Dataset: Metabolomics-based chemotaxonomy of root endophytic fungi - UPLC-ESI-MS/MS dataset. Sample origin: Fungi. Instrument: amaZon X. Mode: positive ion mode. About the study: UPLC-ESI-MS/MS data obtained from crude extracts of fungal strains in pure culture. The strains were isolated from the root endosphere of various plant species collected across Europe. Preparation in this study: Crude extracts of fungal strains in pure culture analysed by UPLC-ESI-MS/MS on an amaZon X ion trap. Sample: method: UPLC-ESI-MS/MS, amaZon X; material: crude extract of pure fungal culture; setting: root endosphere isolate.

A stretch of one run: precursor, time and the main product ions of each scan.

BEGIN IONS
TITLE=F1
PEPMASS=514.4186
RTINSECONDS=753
255.158 13
317.122 17
379.330 55
380.264 86
381.278 100
382.204 13
469.200 14
495.254 36
496.244 24
497.075 16
END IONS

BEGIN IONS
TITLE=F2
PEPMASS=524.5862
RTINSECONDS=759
313.210 100
314.246 11
331.176 5
357.705 11
359.147 64
360.194 52
361.216 6
387.120 5
479.127 7
482.130 5
END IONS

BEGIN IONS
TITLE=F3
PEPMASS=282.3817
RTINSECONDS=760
109.047 13
135.106 14
149.032 15
163.101 17
177.126 19
245.166 12
247.183 100
248.172 17
263.125 40
265.220 86
END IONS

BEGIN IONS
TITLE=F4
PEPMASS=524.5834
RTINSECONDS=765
313.220 100
314.196 25
327.146 38
358.135 23
359.185 90
360.139 62
424.455 20
479.094 26
505.360 26
506.292 19
END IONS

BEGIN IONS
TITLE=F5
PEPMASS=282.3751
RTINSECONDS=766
111.063 10
121.111 12
135.079 16
149.092 22
163.065 14
177.071 13
191.111 13
247.159 100
263.135 11
265.150 58
END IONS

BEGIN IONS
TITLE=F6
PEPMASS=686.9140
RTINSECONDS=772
290.976 35
589.446 27
625.105 30
646.361 41
666.884 29
667.445 38
668.391 94
669.123 31
669.340 100
684.389 27
END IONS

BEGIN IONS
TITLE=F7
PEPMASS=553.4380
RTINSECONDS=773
311.290 17
327.079 8
378.269 7
419.115 100
420.115 35
521.272 11
523.550 9
525.841 7
537.162 15
537.355 7
END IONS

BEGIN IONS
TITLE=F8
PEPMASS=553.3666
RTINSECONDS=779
284.943 6
327.123 8
419.100 100
420.046 31
499.184 5
507.133 6
508.028 8
523.120 6
534.095 7
537.270 20
END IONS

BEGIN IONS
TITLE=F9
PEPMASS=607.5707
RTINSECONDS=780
315.115 100
315.241 24
317.154 19
463.190 68
495.236 27
551.230 49
565.283 18
588.329 28
589.285 32
591.112 18
END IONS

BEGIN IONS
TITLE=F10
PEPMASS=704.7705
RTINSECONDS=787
232.073 16
250.052 4
350.139 92
351.117 17
368.189 8
477.241 20
478.212 6
577.242 100
578.202 30
END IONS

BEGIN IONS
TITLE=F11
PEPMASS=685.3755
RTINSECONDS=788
210.091 100
211.083 48
228.051 49
229.067 27
292.087 16
456.185 30
556.319 26
669.436 18
682.374 19
683.310 30
END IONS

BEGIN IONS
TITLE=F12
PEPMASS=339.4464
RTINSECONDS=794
143.143 6
181.117 10
199.079 7
213.135 9
241.135 17
255.177 10
303.243 41
304.229 8
321.221 100
322.231 25
END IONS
